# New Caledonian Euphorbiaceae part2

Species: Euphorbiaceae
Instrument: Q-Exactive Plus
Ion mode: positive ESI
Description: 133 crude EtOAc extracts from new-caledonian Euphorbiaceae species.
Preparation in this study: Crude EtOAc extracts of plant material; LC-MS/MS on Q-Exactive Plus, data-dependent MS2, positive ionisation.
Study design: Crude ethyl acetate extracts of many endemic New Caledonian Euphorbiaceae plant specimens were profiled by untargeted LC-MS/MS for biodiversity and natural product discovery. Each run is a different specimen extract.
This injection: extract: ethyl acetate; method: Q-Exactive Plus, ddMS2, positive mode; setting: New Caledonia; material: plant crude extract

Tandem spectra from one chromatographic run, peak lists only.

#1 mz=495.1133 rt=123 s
peak 63.9842 I=3
peak 69.0341 I=4
peak 153.0545 I=3
peak 167.0338 I=100
peak 168.0370 I=4
peak 175.0388 I=6
peak 191.0338 I=15
peak 193.0496 I=5
peak 195.0289 I=14
peak 197.0444 I=10
peak 205.0494 I=9
peak 207.0649 I=5
peak 209.0441 I=3
peak 219.0651 I=7
peak 221.0441 I=6
peak 223.0598 I=6
peak 233.0443 I=23
peak 235.0603 I=4
peak 245.0443 I=7
peak 247.0596 I=5
peak 251.0553 I=5
peak 263.0546 I=11

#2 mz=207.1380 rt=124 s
peak 63.9092 I=59
peak 85.0289 I=90
peak 95.0860 I=29
peak 105.0700 I=44
peak 107.0857 I=52
peak 109.0651 I=73
peak 119.0858 I=64
peak 121.1014 I=43
peak 123.0805 I=61
peak 123.1169 I=66
peak 145.1007 I=24
peak 147.0802 I=30
peak 147.1168 I=100
peak 149.0961 I=56
peak 151.0751 I=21
peak 156.0932 I=21
peak 161.1323 I=29
peak 163.1117 I=19
peak 165.1274 I=19
peak 184.9689 I=74
peak 189.1273 I=92
peak 207.1380 I=90

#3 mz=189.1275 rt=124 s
peak 69.0340 I=8
peak 79.0217 I=9
peak 91.0546 I=4
peak 105.0704 I=13
peak 119.0857 I=17
peak 129.0698 I=8
peak 131.0854 I=8
peak 133.1010 I=11
peak 143.0853 I=4
peak 144.9473 I=17
peak 145.1009 I=14
peak 147.0807 I=10
peak 147.1169 I=23
peak 156.0931 I=30
peak 157.0655 I=3
peak 159.1165 I=13
peak 161.0961 I=8
peak 161.1324 I=10
peak 171.1168 I=66
peak 174.0673 I=12
peak 174.1040 I=11
peak 189.1273 I=100

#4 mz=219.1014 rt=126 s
peak 129.0698 I=16
peak 131.0856 I=27
peak 134.9563 I=6
peak 141.0698 I=17
peak 157.0109 I=5
peak 157.0647 I=21
peak 158.0726 I=8
peak 159.0066 I=10
peak 159.0804 I=29
peak 161.0961 I=4
peak 169.0644 I=11
peak 170.0723 I=6
peak 174.0676 I=44
peak 175.0749 I=12
peak 186.0675 I=11
peak 187.0748 I=4
peak 189.0909 I=100
peak 190.0942 I=9
peak 191.1067 I=6
peak 192.9615 I=5
peak 201.0909 I=39
peak 219.1013 I=42

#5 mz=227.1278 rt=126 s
peak 69.0705 I=4
peak 93.0702 I=4
peak 95.0497 I=3
peak 95.0859 I=3
peak 96.0812 I=3
peak 99.0444 I=4
peak 114.0914 I=14
peak 151.0754 I=4
peak 151.1118 I=4
peak 162.0674 I=4
peak 163.0753 I=4
peak 166.0626 I=11
peak 167.0037 I=5
peak 168.0782 I=11
peak 177.0909 I=5
peak 178.0988 I=41
peak 179.0705 I=5
peak 179.1037 I=5
peak 181.0858 I=100
peak 182.0890 I=8
peak 194.0936 I=16
peak 209.1170 I=18

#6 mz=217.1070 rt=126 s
peak 55.0549 I=10
peak 83.0496 I=18
peak 85.0652 I=5
peak 87.0445 I=5
peak 89.0237 I=5
peak 89.0602 I=8
peak 101.0600 I=14
peak 111.0443 I=66
peak 127.0755 I=8
peak 129.0547 I=7
peak 155.0701 I=100
peak 156.0734 I=6
peak 157.0109 I=15
peak 173.0807 I=41
peak 217.1069 I=20

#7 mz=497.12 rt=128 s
peak 85.0289 I=5
peak 157.0497 I=3
peak 167.0339 I=100
peak 168.0372 I=56
peak 169.0387 I=12
peak 181.0496 I=8
peak 182.0529 I=5
peak 276.0579 I=3

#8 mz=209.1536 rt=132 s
peak 69.0341 I=8
peak 69.0704 I=3
peak 81.0340 I=10
peak 81.0703 I=4
peak 83.0497 I=3
peak 95.0495 I=6
peak 95.0860 I=6
peak 107.0858 I=9
peak 109.0651 I=10
peak 121.1013 I=12
peak 123.0806 I=8
peak 123.1170 I=6
peak 147.1167 I=4
peak 149.0961 I=8
peak 149.1325 I=6
peak 151.1117 I=7
peak 165.1274 I=100
peak 166.1308 I=8
peak 185.9273 I=3
peak 203.9383 I=7
peak 209.1535 I=16

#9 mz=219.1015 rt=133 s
peak 129.0701 I=15
peak 131.0856 I=29
peak 134.9562 I=6
peak 141.0699 I=17
peak 150.9507 I=4
peak 157.0110 I=7
peak 157.0649 I=18
peak 158.0728 I=6
peak 159.0066 I=11
peak 159.0805 I=30
peak 169.0647 I=12
peak 170.0724 I=6
peak 174.0676 I=43
peak 175.0751 I=10
peak 186.0677 I=14
peak 188.0828 I=4
peak 189.0910 I=100
peak 190.0945 I=6
peak 191.1070 I=6
peak 192.9617 I=8
peak 201.0910 I=37
peak 219.1015 I=40

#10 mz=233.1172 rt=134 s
peak 143.0858 I=4
peak 158.0725 I=3
peak 159.0804 I=4
peak 172.0883 I=24
peak 173.0602 I=4
peak 173.0949 I=5
peak 174.0680 I=5
peak 174.1039 I=20
peak 176.0831 I=4
peak 177.0910 I=5
peak 184.0882 I=19
peak 188.0832 I=75
peak 189.0901 I=13
peak 190.0985 I=6
peak 200.0832 I=17
peak 202.0991 I=6
peak 203.1067 I=100
peak 204.1103 I=10
peak 205.1222 I=23
peak 215.1067 I=44
peak 216.1099 I=4
peak 233.1172 I=57

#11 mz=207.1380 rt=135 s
peak 67.0548 I=9
peak 95.0860 I=61
peak 105.0702 I=10
peak 107.0858 I=17
peak 109.0650 I=9
peak 116.0050 I=7
peak 119.0857 I=19
peak 121.0651 I=9
peak 121.1013 I=15
peak 123.0806 I=51
peak 123.1170 I=7
peak 133.1011 I=10
peak 147.0805 I=8
peak 147.1169 I=16
peak 149.0961 I=100
peak 161.1326 I=21
peak 163.1119 I=18
peak 165.1275 I=13
peak 171.1172 I=8
peak 184.9691 I=22
peak 189.1274 I=34
peak 207.1379 I=50

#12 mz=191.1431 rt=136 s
peak 61.0113 I=8
peak 69.0341 I=18
peak 69.0706 I=7
peak 83.0497 I=18
peak 93.0703 I=6
peak 95.0858 I=7
peak 107.0858 I=24
peak 109.1013 I=7
peak 119.0860 I=6
peak 121.0648 I=6
peak 121.1013 I=18
peak 131.0857 I=11
peak 133.1012 I=31
peak 135.0805 I=16
peak 145.1013 I=6
peak 147.1168 I=8
peak 149.0962 I=6
peak 149.1328 I=9
peak 150.9507 I=7
peak 158.1088 I=6
peak 173.1324 I=25
peak 191.1431 I=100

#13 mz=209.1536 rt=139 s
peak 69.0342 I=11
peak 69.0706 I=14
peak 81.0704 I=10
peak 83.0497 I=18
peak 95.0860 I=25
peak 107.0859 I=35
peak 109.0652 I=8
peak 109.1016 I=15
peak 121.1014 I=30
peak 123.0806 I=11
peak 125.0962 I=12
peak 133.1014 I=15
peak 135.0805 I=11
peak 135.1167 I=8
peak 149.0961 I=12
peak 149.1326 I=21
peak 151.1118 I=100
peak 165.1275 I=19
peak 173.1326 I=14
peak 191.1430 I=34
peak 203.9385 I=13
peak 209.1521 I=12

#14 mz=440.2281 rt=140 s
peak 107.0496 I=3
peak 114.0914 I=17
peak 131.0491 I=6
peak 161.0598 I=7
peak 163.0755 I=12
peak 167.0703 I=100
peak 168.0739 I=6
peak 181.0858 I=3
peak 193.0860 I=15

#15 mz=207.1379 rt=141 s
peak 85.0654 I=5
peak 93.0704 I=4
peak 95.0860 I=31
peak 105.0338 I=4
peak 105.0702 I=7
peak 107.0857 I=11
peak 109.0651 I=5
peak 119.0858 I=11
peak 121.1013 I=10
peak 123.0806 I=33
peak 123.1169 I=5
peak 137.0960 I=5
peak 147.1170 I=10
peak 149.0961 I=100
peak 150.0995 I=6
peak 151.0754 I=7
peak 161.1326 I=12
peak 165.1272 I=10
peak 171.1166 I=7
peak 184.9692 I=8
peak 189.1274 I=28
peak 207.1379 I=49

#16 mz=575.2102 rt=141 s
peak 63.9484 I=13
peak 63.9521 I=5
peak 89.0606 I=1
peak 114.0916 I=2
peak 122.8784 I=1
peak 126.0700 I=1
peak 173.9919 I=2
peak 206.0192 I=4
peak 367.0657 I=2
peak 369.0798 I=22
peak 560.1865 I=4
peak 575.2098 I=100

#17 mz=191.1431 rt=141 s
peak 69.0341 I=27
peak 79.0547 I=9
peak 81.0704 I=15
peak 83.0496 I=6
peak 93.0703 I=7
peak 107.0494 I=10
peak 107.0858 I=36
peak 109.1014 I=11
peak 121.1013 I=21
peak 131.0855 I=13
peak 133.1012 I=100
peak 134.1045 I=7
peak 135.0804 I=9
peak 135.1168 I=8
peak 137.0960 I=19
peak 145.1011 I=9
peak 147.1169 I=6
peak 149.1324 I=21
peak 158.1090 I=9
peak 163.1480 I=7
peak 173.1324 I=44
peak 191.1429 I=55

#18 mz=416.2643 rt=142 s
peak 107.0860 I=7
peak 114.0914 I=8
peak 121.1015 I=3
peak 133.1013 I=100
peak 134.1049 I=6
peak 135.0804 I=7
peak 137.0961 I=66
peak 138.0998 I=3
peak 149.1325 I=11
peak 163.1483 I=4
peak 173.1324 I=9
peak 191.1430 I=28

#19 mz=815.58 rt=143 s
peak 64.1722 I=2
peak 64.1760 I=1
peak 815.5806 I=100

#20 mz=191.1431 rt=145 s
peak 69.0341 I=14
peak 69.0705 I=6
peak 81.0705 I=2
peak 83.0497 I=12
peak 93.0704 I=3
peak 95.0860 I=3
peak 105.0703 I=3
peak 107.0858 I=18
peak 119.0856 I=3
peak 121.0650 I=4
peak 121.1013 I=11
peak 131.0857 I=9
peak 133.1013 I=16
peak 135.0805 I=13
peak 135.1168 I=3
peak 145.1014 I=5
peak 147.1169 I=7
peak 149.0961 I=5
peak 149.1325 I=6
peak 158.1090 I=5
peak 173.1325 I=17
peak 191.1430 I=100

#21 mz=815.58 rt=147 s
peak 69.9648 I=1
peak 227.2216 I=1
peak 241.8588 I=1
peak 302.8133 I=1
peak 347.9614 I=1
peak 428.8752 I=1
peak 815.5806 I=100

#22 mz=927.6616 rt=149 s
peak 64.5389 I=1
peak 927.6614 I=100

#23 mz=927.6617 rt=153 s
peak 65.2409 I=2
peak 927.6606 I=100

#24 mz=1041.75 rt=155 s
peak 1040.7458 I=87
peak 1041.7482 I=100

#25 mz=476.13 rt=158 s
peak 119.0493 I=11
peak 147.0439 I=100
peak 148.0473 I=19
peak 181.0494 I=6

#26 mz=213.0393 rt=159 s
peak 88.0762 I=10
peak 180.0052 I=9
peak 182.9922 I=41
peak 198.0157 I=100
peak 199.0192 I=5
peak 201.0028 I=43
peak 213.0391 I=87

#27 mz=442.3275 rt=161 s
peak 96.0811 I=4
peak 113.1074 I=3
peak 114.0914 I=100
peak 115.0949 I=4
peak 132.1018 I=4
peak 197.1646 I=3
peak 209.1645 I=6
peak 227.1751 I=8
peak 228.1590 I=31
peak 245.1855 I=11
peak 340.2589 I=4
peak 341.2423 I=10
peak 358.2693 I=5

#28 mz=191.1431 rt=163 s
peak 61.0113 I=22
peak 69.0341 I=30
peak 79.0548 I=34
peak 81.0703 I=47
peak 83.0496 I=19
peak 93.0704 I=18
peak 105.0702 I=16
peak 105.9634 I=16
peak 107.0494 I=38
peak 107.0857 I=78
peak 121.0652 I=14
peak 121.1011 I=34
peak 131.0854 I=20
peak 133.1011 I=82
peak 135.0803 I=16
peak 135.1166 I=12
peak 137.0962 I=20
peak 145.1011 I=12
peak 149.1327 I=22
peak 150.9508 I=21
peak 173.1324 I=27
peak 191.1429 I=100

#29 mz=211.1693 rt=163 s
peak 69.0705 I=4
peak 71.0497 I=59
peak 79.0546 I=9
peak 81.0704 I=16
peak 93.0701 I=10
peak 95.0860 I=16
peak 99.0807 I=9
peak 105.0701 I=35
peak 107.0857 I=100
peak 108.0893 I=3
peak 109.1013 I=6
peak 119.0857 I=13
peak 123.1167 I=9
peak 125.0960 I=15
peak 133.1012 I=16
peak 135.1168 I=36
peak 137.0961 I=6
peak 153.1267 I=6
peak 170.9148 I=3
peak 175.1479 I=21
peak 187.9167 I=9
peak 193.1587 I=7

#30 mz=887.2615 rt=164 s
peak 83.0496 I=7
peak 85.0289 I=5
peak 111.0441 I=4
peak 119.0492 I=3
peak 147.0440 I=100
peak 148.0473 I=4
peak 165.0544 I=4
peak 169.0494 I=3
peak 283.0595 I=15
peak 313.0702 I=16
peak 337.0698 I=9
peak 379.0797 I=3

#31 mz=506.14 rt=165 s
peak 114.0915 I=3
peak 117.0336 I=6
peak 145.0283 I=66
peak 146.0317 I=10
peak 177.0545 I=100
peak 178.0578 I=19
peak 181.0494 I=8

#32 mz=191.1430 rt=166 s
peak 61.0112 I=10
peak 69.0341 I=13
peak 79.0546 I=5
peak 81.0703 I=5
peak 83.0496 I=9
peak 95.0856 I=4
peak 105.0699 I=5
peak 105.9631 I=8
peak 107.0857 I=23
peak 121.1011 I=13
peak 131.0854 I=28
peak 133.1011 I=18
peak 135.0803 I=13
peak 145.1012 I=14
peak 146.9457 I=5
peak 147.1166 I=7
peak 149.0959 I=7
peak 149.1322 I=8
peak 150.9508 I=10
peak 158.1089 I=5
peak 173.1324 I=17
peak 191.1428 I=100

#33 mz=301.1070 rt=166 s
peak 62.0190 I=5
peak 64.0460 I=8
peak 95.0130 I=4
peak 103.0544 I=6
peak 111.0442 I=6
peak 131.0491 I=100
peak 132.0523 I=4
peak 137.0233 I=12
peak 155.0336 I=27
peak 179.0336 I=6
peak 199.0751 I=4
peak 241.0855 I=19

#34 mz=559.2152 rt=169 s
peak 114.0916 I=6
peak 173.9926 I=2
peak 206.0189 I=4
peak 213.1250 I=2
peak 214.1336 I=1
peak 231.1347 I=1
peak 351.0691 I=2
peak 367.0633 I=10
peak 369.0788 I=37
peak 370.0836 I=3
peak 375.1765 I=2
peak 544.1918 I=5
peak 559.2148 I=100

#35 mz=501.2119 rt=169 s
peak 69.0341 I=4
peak 81.0704 I=5
peak 93.0704 I=3
peak 107.0492 I=5
peak 107.0858 I=24
peak 109.0651 I=3
peak 109.1017 I=5
peak 114.0918 I=6
peak 121.1013 I=13
peak 133.1012 I=100
peak 134.1043 I=6
peak 135.0805 I=16
peak 137.0960 I=72
peak 138.0997 I=3
peak 149.0958 I=4
peak 149.1324 I=12
peak 167.0338 I=54
peak 173.1322 I=7
peak 191.1428 I=24

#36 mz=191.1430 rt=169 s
peak 55.0549 I=9
peak 69.0341 I=42
peak 69.0704 I=11
peak 79.0547 I=46
peak 81.0703 I=67
peak 83.0496 I=19
peak 93.0702 I=19
peak 105.0701 I=12
peak 107.0493 I=49
peak 107.0857 I=100
peak 109.1014 I=10
peak 119.0858 I=8
peak 121.0648 I=14
peak 121.1012 I=25
peak 131.0855 I=18
peak 133.1011 I=92
peak 135.0802 I=16
peak 137.0961 I=27
peak 145.1012 I=8
peak 149.1324 I=22
peak 173.1322 I=33
peak 191.1429 I=95

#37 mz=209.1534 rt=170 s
peak 69.0341 I=13
peak 81.0341 I=8
peak 81.0703 I=10
peak 95.0496 I=7
peak 95.0858 I=9
peak 107.0858 I=18
peak 109.0650 I=20
peak 109.1012 I=7
peak 121.1012 I=22
peak 123.0806 I=10
peak 123.1170 I=8
peak 133.1011 I=48
peak 135.0804 I=17
peak 137.0960 I=53
peak 149.0959 I=9
peak 149.1321 I=15
peak 151.1115 I=11
peak 165.1272 I=100
peak 166.1312 I=9
peak 185.9276 I=9
peak 203.9379 I=16
peak 209.1530 I=19

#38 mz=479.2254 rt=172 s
peak 64.0262 I=5
peak 114.0915 I=5
peak 169.0473 I=2
peak 229.0686 I=2
peak 287.0735 I=9
peak 289.0891 I=33
peak 290.0927 I=2
peak 375.1756 I=3
peak 479.2248 I=100

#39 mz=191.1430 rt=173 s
peak 61.0113 I=17
peak 69.0341 I=32
peak 79.0547 I=28
peak 81.0704 I=42
peak 83.0495 I=15
peak 93.0703 I=16
peak 95.0857 I=11
peak 105.0701 I=13
peak 105.9632 I=18
peak 107.0492 I=26
peak 107.0857 I=72
peak 121.0648 I=11
peak 121.1013 I=28
peak 131.0854 I=20
peak 133.1011 I=100
peak 135.0806 I=12
peak 137.0961 I=24
peak 145.1012 I=11
peak 149.1326 I=20
peak 150.9510 I=13
peak 173.1326 I=29
peak 191.1429 I=75

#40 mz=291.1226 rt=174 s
peak 131.0852 I=9
peak 143.0854 I=8
peak 157.0643 I=6
peak 159.0803 I=25
peak 161.0960 I=9
peak 170.0724 I=21
peak 171.0802 I=14
peak 187.0751 I=27
peak 189.0909 I=13
peak 198.0671 I=7
peak 199.0750 I=9
peak 204.0776 I=9
peak 216.0779 I=24
peak 217.0838 I=5
peak 221.1172 I=7
peak 231.1012 I=72
peak 232.1050 I=6
peak 249.1117 I=100
peak 250.1150 I=8
peak 291.1225 I=33

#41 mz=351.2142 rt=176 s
peak 79.0217 I=10
peak 94.9333 I=5
peak 114.0915 I=9
peak 128.8988 I=4
peak 145.1010 I=5
peak 183.8623 I=4
peak 246.9389 I=5
peak 258.7841 I=5
peak 273.9251 I=8
peak 312.2377 I=4
peak 351.2130 I=100

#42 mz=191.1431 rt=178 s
peak 69.0340 I=11
peak 71.0497 I=8
peak 81.0704 I=14
peak 93.0703 I=8
peak 95.0495 I=9
peak 95.0858 I=11
peak 105.0701 I=11
peak 107.0858 I=35
peak 109.0650 I=16
peak 109.1014 I=63
peak 121.0649 I=9
peak 121.1013 I=23
peak 123.0805 I=8
peak 131.0855 I=32
peak 133.1011 I=44
peak 135.0804 I=64
peak 145.1011 I=9
peak 147.1168 I=11
peak 149.0959 I=16
peak 149.1324 I=14
peak 173.1324 I=47
peak 191.1428 I=100

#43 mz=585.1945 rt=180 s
peak 114.0916 I=3
peak 155.9654 I=2
peak 245.3030 I=1
peak 261.8744 I=1
peak 278.7267 I=1
peak 525.1698 I=7
peak 585.1937 I=100

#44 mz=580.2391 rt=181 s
peak 63.9576 I=71
peak 95.0495 I=64
peak 109.0650 I=48
peak 159.0804 I=52
peak 173.0959 I=71
peak 185.0960 I=45
peak 199.1114 I=99
peak 225.1267 I=48
peak 227.1060 I=63
peak 237.1263 I=48
peak 249.1269 I=42
peak 263.1434 I=51
peak 265.1215 I=57
peak 291.1372 I=70
peak 305.1532 I=53
peak 307.1324 I=44
peak 309.1488 I=48
peak 323.1626 I=47
peak 333.1479 I=59
peak 351.1587 I=100
peak 369.1696 I=86
peak 425.1570 I=48

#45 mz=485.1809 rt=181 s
peak 95.0494 I=59
peak 111.0444 I=41
peak 114.0916 I=38
peak 123.0443 I=37
peak 173.0958 I=62
peak 187.1114 I=35
peak 199.1114 I=84
peak 245.1148 I=44
peak 251.1073 I=38
peak 265.1220 I=36
peak 291.1367 I=43
peak 293.1169 I=38
peak 315.1370 I=37
peak 319.1320 I=35
peak 333.1488 I=56
peak 343.1312 I=38
peak 361.1433 I=59
peak 375.1577 I=38
peak 379.1536 I=44
peak 389.1387 I=35
peak 407.1487 I=61
peak 425.1593 I=100

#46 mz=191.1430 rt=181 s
peak 69.0341 I=34
peak 69.0705 I=8
peak 81.0704 I=14
peak 93.0703 I=9
peak 95.0860 I=8
peak 107.0858 I=39
peak 109.1014 I=16
peak 119.0856 I=8
peak 121.1013 I=32
peak 131.0855 I=23
peak 133.1012 I=100
peak 135.0804 I=15
peak 135.1168 I=12
peak 137.0961 I=12
peak 145.1011 I=12
peak 147.1168 I=11
peak 149.0961 I=9
peak 149.1324 I=25
peak 158.1089 I=12
peak 163.1480 I=10
peak 173.1324 I=64
peak 191.1429 I=84

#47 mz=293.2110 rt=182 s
peak 55.0548 I=22
peak 67.0548 I=38
peak 69.0705 I=26
peak 79.0548 I=25
peak 81.0703 I=100
peak 83.0859 I=22
peak 91.0547 I=28
peak 93.0700 I=36
peak 95.0493 I=18
peak 95.0858 I=53
peak 105.0702 I=36
peak 107.0859 I=36
peak 109.0647 I=29
peak 109.1016 I=37
peak 119.0856 I=53
peak 121.1012 I=21
peak 131.0490 I=81
peak 133.1010 I=38
peak 137.0958 I=22
peak 145.1012 I=19
peak 147.1167 I=25
peak 275.2002 I=29

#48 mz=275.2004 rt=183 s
peak 55.0549 I=23
peak 67.0548 I=31
peak 69.0704 I=23
peak 79.0547 I=24
peak 81.0704 I=44
peak 91.0543 I=40
peak 93.0702 I=34
peak 95.0858 I=36
peak 105.0701 I=82
peak 107.0493 I=18
peak 107.0860 I=33
peak 117.0699 I=17
peak 119.0856 I=82
peak 121.1012 I=26
peak 131.0855 I=28
peak 133.1012 I=100
peak 145.1011 I=30
peak 147.1166 I=77
peak 149.0963 I=18
peak 159.1165 I=27
peak 161.1322 I=19
peak 275.1998 I=89

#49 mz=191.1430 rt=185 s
peak 61.0112 I=29
peak 69.0340 I=32
peak 79.0546 I=37
peak 81.0703 I=41
peak 83.0495 I=19
peak 93.0701 I=19
peak 95.0857 I=14
peak 105.9630 I=28
peak 107.0492 I=38
peak 107.0857 I=90
peak 109.1011 I=15
peak 121.1012 I=25
peak 131.0856 I=25
peak 133.1010 I=99
peak 135.0802 I=18
peak 137.0958 I=21
peak 147.1168 I=19
peak 149.0957 I=14
peak 149.1324 I=23
peak 150.9504 I=22
peak 173.1323 I=47
peak 191.1427 I=100

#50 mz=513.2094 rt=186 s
peak 52.9761 I=2
peak 63.9566 I=52
peak 92.0926 I=2
peak 114.0915 I=10
peak 169.0487 I=3
peak 321.0585 I=6
peak 323.0743 I=25
peak 473.1790 I=3
peak 490.8116 I=3
peak 513.2083 I=100

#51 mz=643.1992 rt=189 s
peak 63.9339 I=27
peak 63.9375 I=100
peak 114.0917 I=22
peak 141.0227 I=7
peak 160.9654 I=6
peak 583.1768 I=86
peak 643.2033 I=7

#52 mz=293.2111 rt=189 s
peak 55.0549 I=16
peak 67.0547 I=27
peak 71.0496 I=20
peak 79.0547 I=31
peak 81.0704 I=100
peak 83.0859 I=18
peak 91.0545 I=27
peak 93.0704 I=33
peak 95.0857 I=48
peak 105.0702 I=43
peak 107.0858 I=49
peak 109.0646 I=31
peak 109.1013 I=31
peak 119.0855 I=54
peak 121.1012 I=21
peak 123.0805 I=20
peak 131.0493 I=42
peak 133.1010 I=24
peak 137.0959 I=17
peak 145.1010 I=22
peak 147.1168 I=18
peak 275.2001 I=24

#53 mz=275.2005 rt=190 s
peak 67.0547 I=28
peak 69.0704 I=26
peak 79.0546 I=32
peak 81.0703 I=63
peak 91.0547 I=46
peak 93.0702 I=37
peak 95.0858 I=38
peak 105.0703 I=74
peak 107.0493 I=31
peak 107.0856 I=52
peak 109.1014 I=23
peak 119.0856 I=79
peak 121.1012 I=33
peak 123.0806 I=23
peak 131.0856 I=26
peak 133.1013 I=100
peak 135.0802 I=22
peak 145.1013 I=35
peak 147.1167 I=72
peak 149.0958 I=23
peak 159.1163 I=37
peak 275.2005 I=89

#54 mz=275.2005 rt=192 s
peak 55.0549 I=29
peak 67.0548 I=45
peak 69.0704 I=36
peak 79.0548 I=36
peak 81.0703 I=83
peak 91.0546 I=54
peak 93.0702 I=57
peak 95.0858 I=47
peak 105.0701 I=84
peak 107.0493 I=33
peak 107.0857 I=54
peak 109.0651 I=25
peak 109.1014 I=25
peak 119.0857 I=82
peak 121.1012 I=35
peak 131.0854 I=34
peak 133.1012 I=100
peak 145.1012 I=38
peak 147.1167 I=66
peak 149.0961 I=24
peak 159.1166 I=28
peak 275.2005 I=78

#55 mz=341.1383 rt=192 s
peak 79.0216 I=5
peak 114.0919 I=16
peak 123.0441 I=4
peak 131.0490 I=4
peak 133.0644 I=10
peak 134.0360 I=10
peak 135.0440 I=100
peak 137.0598 I=16
peak 149.0597 I=33
peak 161.0596 I=10
peak 173.0600 I=9
peak 175.0754 I=4
peak 187.0752 I=13
peak 193.0494 I=14
peak 220.9064 I=4
peak 263.1073 I=8
peak 270.0893 I=3
peak 271.0958 I=3
peak 281.9091 I=4
peak 291.1003 I=9
peak 326.1119 I=5
peak 341.1379 I=60

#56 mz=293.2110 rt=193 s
peak 67.0548 I=37
peak 69.0704 I=25
peak 79.0547 I=25
peak 81.0703 I=100
peak 83.0860 I=19
peak 91.0546 I=28
peak 93.0703 I=30
peak 95.0495 I=21
peak 95.0858 I=39
peak 105.0702 I=39
peak 107.0858 I=33
peak 109.0649 I=37
peak 109.1012 I=29
peak 119.0857 I=40
peak 121.1013 I=22
peak 131.0491 I=39
peak 133.0648 I=48
peak 133.1011 I=31
peak 137.0959 I=20
peak 147.1167 I=25
peak 161.0595 I=53
peak 275.2004 I=25

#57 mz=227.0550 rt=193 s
peak 110.0367 I=3
peak 137.0233 I=7
peak 138.0312 I=6
peak 142.9502 I=5
peak 153.0181 I=3
peak 166.0265 I=9
peak 167.0035 I=7
peak 169.0131 I=7
peak 194.0202 I=10
peak 197.0080 I=58
peak 212.0314 I=98
peak 213.0353 I=5
peak 215.0184 I=29
peak 227.0546 I=100

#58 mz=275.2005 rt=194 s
peak 55.0549 I=24
peak 67.0548 I=36
peak 69.0703 I=28
peak 79.0547 I=35
peak 81.0703 I=69
peak 91.0546 I=44
peak 93.0703 I=53
peak 95.0857 I=37
peak 105.0701 I=83
peak 107.0492 I=30
peak 107.0857 I=51
peak 109.1012 I=24
peak 119.0856 I=82
peak 121.1012 I=29
peak 131.0856 I=26
peak 133.1011 I=99
peak 135.1167 I=29
peak 145.1012 I=32
peak 147.1167 I=67
peak 149.0961 I=24
peak 159.1166 I=27
peak 275.2000 I=100

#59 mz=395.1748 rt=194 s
peak 98.0966 I=100
peak 182.1537 I=16
peak 311.1165 I=54
peak 312.1193 I=4

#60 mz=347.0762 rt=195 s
peak 114.0916 I=14
peak 139.0390 I=14
peak 153.0181 I=13
peak 153.0545 I=18
peak 165.0182 I=6
peak 181.0496 I=5
peak 207.0640 I=2
peak 258.0532 I=3
peak 259.0595 I=6
peak 269.0464 I=2
peak 283.0232 I=3
peak 286.0465 I=21
peak 286.9311 I=2
peak 287.0538 I=40
peak 291.0859 I=12
peak 303.0493 I=2
peak 314.0413 I=6
peak 315.0491 I=11
peak 316.0562 I=2
peak 331.0423 I=11
peak 332.0518 I=16
peak 347.0755 I=100
